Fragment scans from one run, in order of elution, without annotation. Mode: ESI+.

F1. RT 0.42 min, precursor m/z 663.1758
351.0682/100,352.0712/16,353.0685/11

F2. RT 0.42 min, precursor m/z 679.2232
97.0295/9,105.0336/5,131.0719/8,
133.0493/11,253.1059/65,254.1084/8,
259.0786/8,269.0755/4,270.1326/100,
271.1354/15,295.1003/18,312.1274/13,
330.1388/30,331.1443/4,350.0890/25,
351.0694/11

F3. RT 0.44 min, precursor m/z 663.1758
351.0687/100,352.0719/15,353.0693/11

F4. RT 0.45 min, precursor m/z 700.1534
136.9400/16,148.9398/7,150.9538/5,
166.9512/27,178.9503/51,190.9519/5,
196.9618/14,208.9610/77,209.9646/5,
256.9814/86,258.9787/4,291.0622/100,
292.0650/14,293.0607/7,310.9927/6,
329.0023/6,333.0579/6,351.0681/94,
352.0744/10,353.0692/6,371.0206/17,
386.9940/7,389.0246/86,390.0275/9,
391.0246/7

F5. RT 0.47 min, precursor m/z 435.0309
122.9249/12,136.9395/7,147.0434/13,
166.9502/13,178.9505/18,196.9611/6,
208.9608/24,256.9818/26,351.0686/100,
352.0714/13,353.0682/9,389.0242/13

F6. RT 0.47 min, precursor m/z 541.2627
539.2557/2,541.2625/100

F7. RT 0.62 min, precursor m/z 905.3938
109.0295/4,187.0597/6,205.0694/37,
253.1042/18,270.1310/53,271.1326/5,
281.1891/11,299.1990/49,300.2003/9,
317.2086/32,318.2101/6,350.0898/28,
367.1252/6,485.2526/13,503.2638/67,
504.2715/19,521.2731/100,522.2752/25,
523.2817/6,538.3021/16,539.2866/59,
540.2889/14,556.3097/52,557.3164/14,
870.3616/8,871.3648/4

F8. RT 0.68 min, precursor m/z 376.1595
107.0499/59,108.0532/6,131.0501/6,
147.0436/5,149.0955/100,150.0978/9,
151.1085/9,192.1003/11

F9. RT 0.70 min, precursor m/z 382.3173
156.1380/19,183.1493/100,184.1514/11

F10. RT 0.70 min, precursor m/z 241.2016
72.0839/31,83.0490/18,87.0467/18,
99.0527/26,109.0660/26,111.0815/18,
118.9575/17,121.0632/16,123.0747/43,
127.0441/32,127.0718/16,135.1186/25,
139.0799/17,140.1428/27,147.0801/21,
149.1024/27,149.1565/72,150.1455/18,
151.0690/23,153.1084/25,156.1351/16,
165.0899/19,181.0892/40,191.1456/16,
196.1384/16,196.8936/17,198.1480/41,
205.0884/18,207.1000/33,213.2034/16,
223.0947/32,223.1298/34,223.1684/17,
224.1702/20,225.1170/100,225.1549/49

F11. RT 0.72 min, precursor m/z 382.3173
156.1382/16,183.1495/100,184.1517/10

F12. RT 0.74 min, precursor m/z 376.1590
107.0499/53,108.0533/4,149.0951/100,
150.0973/9,151.1110/31,192.1010/25,
193.1021/7

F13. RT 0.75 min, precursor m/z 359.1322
81.0368/9,95.0534/10,105.0349/18,
107.0491/82,131.0691/29,132.0717/16,
132.0894/9,133.1026/12,149.0955/100,
150.0992/9,151.1104/25,154.0816/11,
157.0949/16,163.0760/74,176.1090/9,
177.0984/12,181.0780/13,192.1021/9,
199.0569/12,217.0677/31,218.0710/10,
219.0729/19,221.1424/7,233.1527/7,
239.0496/8,254.2100/21,256.2251/14,
299.1570/8,305.1750/8,305.2196/8,
323.1470/10,323.1870/21,324.1832/7,
325.1696/8,341.1978/9,357.2012/8

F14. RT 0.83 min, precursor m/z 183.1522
72.0845/37,156.1392/100,157.1413/7,
183.1492/31

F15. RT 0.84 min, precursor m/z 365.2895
72.0835/7,156.1376/43,157.1455/8,
183.1475/100,184.1514/10,253.1044/6,
267.1666/5,285.1847/5,295.1649/14,
313.1767/14

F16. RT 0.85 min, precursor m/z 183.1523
72.0846/37,156.1393/100,157.1410/7,
183.1493/35

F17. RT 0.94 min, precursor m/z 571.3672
233.1314/18,294.1837/100,295.1870/23

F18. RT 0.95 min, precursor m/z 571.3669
233.1310/19,234.1342/5,294.1834/100,
295.1870/23

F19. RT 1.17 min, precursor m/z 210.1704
72.0860/30,82.0683/7,83.0725/10,
85.1030/7,96.0980/6,100.1007/23,
100.1162/12,101.0998/16,105.0331/22,
109.1022/6,125.0297/6,133.0653/6,
136.1209/7,138.1279/90,139.1272/14,
147.1017/8,149.0582/100,150.0651/19,
150.9374/16,151.0114/8,151.0418/12,
152.0093/16,152.0783/6,155.0692/12,
157.0130/7,158.0884/7,165.1435/8,
168.0742/21,168.9639/7,174.9959/6,
182.0390/10,184.1717/56,192.0260/8,
192.0976/6,193.1377/17,195.1208/7

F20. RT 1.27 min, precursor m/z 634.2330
105.0339/17,173.0973/9,175.1070/3,
185.0997/2,187.1078/5,267.1709/3,
277.1577/9,285.1794/4,293.1533/3,
294.1544/3,295.1650/12,296.1697/4,
313.1779/13,314.1849/5,331.1828/4,
354.1704/3,355.1880/6,356.1966/3,
371.1818/3,373.2019/7,391.1474/4,
415.2094/3,435.2117/4,451.1701/13,
495.2307/3,511.1890/3,512.2050/3,
537.2406/3,538.2443/3,551.2172/4,
552.2179/3,555.2551/9,556.2532/3,
573.2104/14,574.2136/5,634.2349/100

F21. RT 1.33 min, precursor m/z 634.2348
105.0338/19,169.1035/4,173.0957/9,
174.0968/4,185.0962/4,249.1617/4,
267.1731/13,277.1589/11,285.1816/4,
295.1676/33,296.1724/9,313.1768/30,
314.1802/7,331.1830/4,337.1805/4,
355.1894/21,356.1909/10,373.1974/24,
374.2013/7,397.1948/4,415.2089/9,
451.1769/10,477.2220/5,495.2321/6,
513.1922/3,537.2479/14,538.2486/7,
543.1964/4,551.2255/5,555.2581/6,
573.2088/11,574.2133/4,597.2663/26,
598.2733/13,632.3119/4,634.2343/100

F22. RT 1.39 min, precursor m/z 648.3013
105.0346/16,265.1578/8,283.1684/11,
293.1509/11,311.1625/22,312.1665/5,
329.1708/10,353.1768/5,371.1845/8,
613.2652/100,614.2645/37,615.2752/8

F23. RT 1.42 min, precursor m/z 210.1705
81.0702/5,96.0825/7,100.0999/28,
121.0983/4,135.1164/7,137.1364/4,
138.1309/100,139.1382/14,141.0726/7,
149.0609/50,150.0263/5,150.9418/12,
152.0074/4,154.0853/4,164.1388/5,
165.0932/9,165.1395/26,168.0781/29,
168.9445/9,174.9934/6,175.1091/11,
187.0021/7,193.1158/6,193.1407/8,
194.0202/5

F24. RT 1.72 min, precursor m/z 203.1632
71.0960/14,73.0319/100,76.9800/8,
91.0411/74,95.0856/12,109.1003/8,
111.0816/8,113.1361/19,116.0787/10,
123.0661/9,127.0703/12,130.0945/10,
143.1053/14,155.9589/7,157.0979/8,
162.0495/9,167.0857/14,167.1447/53,
168.0764/8,168.1460/6,169.0819/27,
169.1528/8,178.1234/8,181.0081/9,
185.1567/31,187.0891/9,187.1380/12,
190.8875/5

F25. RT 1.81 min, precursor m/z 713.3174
105.0340/100,149.0592/8,185.0994/8,
223.1062/7,237.1631/16,263.1435/10,
265.1553/59,275.1379/12,283.1673/40,
284.1750/8,291.1359/24,292.1371/10,
293.1532/79,294.1542/22,309.1483/18,
311.1624/89,312.1642/19,325.1752/12,
329.1861/9,335.1351/8,351.1590/13,
353.1745/35,354.1707/10,369.1630/13,
371.1852/48,395.1716/9,411.1803/10,
413.1962/20,431.1986/9,475.2152/10,
491.2104/9,535.2276/13,553.2412/7,
553.2496/8,593.2408/12,595.2531/12

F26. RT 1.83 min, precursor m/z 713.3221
101.0247/9,105.0339/69,149.0609/7,
237.1623/21,247.1462/9,265.1579/55,
266.1590/11,275.1357/9,283.1682/43,
284.1731/7,291.1394/24,293.1522/100,
294.1525/16,309.1470/15,311.1628/91,
312.1668/19,325.1790/16,329.1726/18,
335.1608/11,351.1538/8,353.1713/52,
354.1818/11,369.1696/8,371.1855/55,
372.1990/7,395.1764/7,411.1812/8,
413.1946/32,431.2020/10,473.2002/8,
475.2080/8,493.2200/8,535.2261/15,
593.2383/11,595.2527/14,655.2735/10

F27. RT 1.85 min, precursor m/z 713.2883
101.0237/11,105.0342/78,106.0378/8,
161.0959/8,203.1056/9,209.0820/10,
237.1639/19,247.1432/8,265.1573/65,
266.1623/17,275.1403/13,283.1671/30,
284.1694/13,291.1359/16,293.1528/100,
294.1561/24,309.1477/13,311.1642/98,
312.1660/16,325.1764/21,329.1752/12,
335.1621/12,351.1596/15,353.1721/50,
369.1649/10,371.1826/49,372.1887/8,
411.1796/12,413.1920/29,414.1995/8,
493.2281/13,535.2272/9,593.2347/9,
595.2499/10,711.2640/7,713.2821/98

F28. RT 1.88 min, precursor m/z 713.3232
101.0231/7,105.0338/96,185.0906/8,
191.1052/8,203.1044/8,209.0770/7,
237.1622/24,263.1415/8,265.1575/56,
266.1582/14,275.1431/8,283.1692/33,
291.1349/23,292.1367/8,293.1511/100,
294.1546/16,309.1441/11,311.1625/100,
312.1656/14,325.1781/14,329.1724/14,
335.1541/18,351.1581/17,353.1715/63,
354.1786/12,371.1827/46,372.1899/15,
395.1746/10,411.1756/10,413.1899/32,
414.1988/7,493.2223/16,535.2323/10,
553.2347/8,593.2324/11,595.2505/14

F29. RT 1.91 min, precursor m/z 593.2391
83.0496/29,102.0649/11,105.0326/52,
189.0847/16,227.1116/11,233.1548/12,
249.1607/11,253.1159/18,255.1302/10,
261.1228/16,263.1435/47,264.1367/10,
267.1303/11,267.1727/16,275.1339/13,
281.1495/17,282.1575/16,291.1360/100,
293.1439/23,295.1658/25,297.1383/11,
309.1447/18,309.1760/12,310.1582/18,
313.1714/14,313.2038/16,315.1440/15,
351.1673/15,351.2232/10,369.1640/26,
398.2742/13,415.2077/51,431.2019/24,
469.2101/10,473.1924/11,535.2400/10

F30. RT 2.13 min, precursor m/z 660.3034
83.0513/39,105.0342/15,133.0647/5,
161.0593/6,163.0748/6,193.0853/6,
219.1006/10,241.1561/6,243.1371/9,
253.1573/5,255.1367/13,269.1525/12,
279.1366/8,281.1524/11,283.1316/10,
285.1467/5,297.1479/43,298.1496/9,
299.1625/13,315.1584/42,316.1608/8,
325.1422/47,326.1456/11,333.1686/17,
343.1531/50,344.1558/12,357.1674/10,
361.1632/11,375.1801/100,376.1835/25,
385.1639/21,386.1663/5,403.1748/39,
404.1765/10,421.1846/10,660.3016/49

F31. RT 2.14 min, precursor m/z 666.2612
105.0338/2,289.1205/1,307.1332/2,
349.1404/1,543.2181/1,666.2600/100

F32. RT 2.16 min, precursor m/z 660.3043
83.0516/35,105.0342/14,163.0746/5,
193.0847/5,219.1005/8,239.1417/5,
241.1574/5,243.1372/7,253.1562/5,
255.1374/12,269.1525/12,279.1356/8,
281.1526/10,283.1313/9,297.1482/41,
298.1506/8,299.1631/13,301.1421/5,
307.1323/4,315.1582/36,316.1608/8,
325.1428/44,326.1465/10,333.1683/16,
343.1539/47,344.1559/10,357.1688/11,
361.1635/10,375.1807/100,376.1833/22,
385.1644/20,386.1671/5,403.1753/39,
404.1778/10,421.1848/9,660.3035/60

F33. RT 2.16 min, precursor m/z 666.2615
105.0339/1,289.1204/2,307.1313/2,
666.2604/100

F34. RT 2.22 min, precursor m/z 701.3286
83.0509/1,90.1072/1,105.0355/3,
138.0668/1,142.9535/2,161.0944/1,
171.0245/2,183.0759/2,239.1402/3,
240.1511/1,249.0892/1,293.1656/2,
294.1698/1,297.1435/2,315.1618/1,
316.2850/1,334.0811/1,355.1645/1,
369.1627/1,375.1826/2,383.3264/1,
385.1669/2,403.1796/4,417.1097/2,
429.1979/2,455.1854/1,493.2849/1,
503.2267/2,515.1013/1,583.2148/1,
600.1232/1,622.0880/1,658.1849/2,
659.1744/3,669.2778/1,701.3279/100

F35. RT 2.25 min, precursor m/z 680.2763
105.0333/5,189.1239/1,267.1759/3,
295.1672/5,296.1738/6,297.1728/2,
298.1797/1,313.1781/2,314.1842/2,
356.1869/1,357.1971/2,358.2010/1,
374.2058/1,417.2118/1,437.1818/2,
497.2136/7,559.2223/2,597.2684/2,
598.2659/2,601.2840/1,618.2397/1,
619.2579/8,620.2297/2,620.2377/3,
678.2632/11,680.2747/100

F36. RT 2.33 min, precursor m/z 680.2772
105.0353/6,106.0403/2,183.1166/2,
223.1046/2,267.1754/4,277.1621/2,
285.1777/2,295.1650/3,296.1721/3,
297.1782/4,298.1762/1,299.1794/2,
313.1753/5,315.1855/2,339.1889/1,
355.1857/3,356.1942/3,377.1703/2,
377.1805/2,399.2131/2,418.2120/2,
418.2296/2,437.1936/4,481.2356/1,
497.2136/9,498.2251/3,557.2419/2,
597.2842/5,598.2808/3,619.2470/11,
620.2597/6,678.2597/6,680.2772/100

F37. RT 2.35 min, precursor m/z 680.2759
105.0333/7,132.0699/1,190.1306/4,
211.1170/2,212.1174/1,267.1766/3,
268.1901/2,277.1566/3,278.1513/2,
279.1586/1,295.1688/6,296.1691/4,
297.1756/6,298.1769/2,299.1755/2,
313.1845/4,314.1812/2,315.1858/3,
339.1740/2,355.1866/2,358.2012/2,
377.1646/2,398.2079/2,417.2232/2,
437.1905/4,497.2116/12,540.2568/2,
597.2721/3,598.2714/3,618.3134/2,
619.2510/16,620.2579/7,677.2389/2,
677.2711/2,678.2666/7,680.2749/100

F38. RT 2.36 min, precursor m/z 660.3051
83.0514/39,105.0343/16,133.0647/5,
163.0752/6,193.0852/6,219.1008/10,
227.1420/5,241.1577/5,243.1372/8,
253.1578/5,255.1371/14,269.1525/12,
279.1367/9,281.1521/11,283.1319/10,
285.1465/6,297.1480/46,298.1506/10,
299.1624/14,315.1583/42,316.1616/8,
325.1433/48,326.1452/11,333.1685/17,
343.1536/49,344.1569/11,357.1688/11,
361.1642/12,375.1803/100,376.1831/25,
385.1638/21,386.1668/6,403.1750/40,
404.1769/10,421.1859/9,660.3028/50

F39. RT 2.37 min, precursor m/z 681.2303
619.2546/7,679.2718/100,681.2319/69

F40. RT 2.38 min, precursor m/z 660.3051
83.0514/35,105.0343/13,161.0592/5,
163.0750/5,193.0848/6,219.1002/8,
241.1578/5,243.1366/8,253.1578/5,
255.1367/12,269.1528/11,279.1367/7,
281.1523/10,283.1325/9,285.1461/5,
297.1480/40,298.1515/9,299.1623/12,
301.1431/5,315.1585/37,316.1610/8,
325.1434/43,326.1461/10,333.1690/16,
343.1539/44,344.1562/10,357.1688/10,
361.1642/11,375.1811/100,376.1841/23,
385.1642/20,386.1669/5,403.1756/38,
404.1773/9,421.1851/9,660.3041/53

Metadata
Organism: Euphorbia segetalis
MS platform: Maxis II q-TOF
Preparation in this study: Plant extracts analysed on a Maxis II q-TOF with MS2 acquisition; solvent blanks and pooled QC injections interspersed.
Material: stem
Title: Various plant parts
Tags: Euphorbia, LC-MS
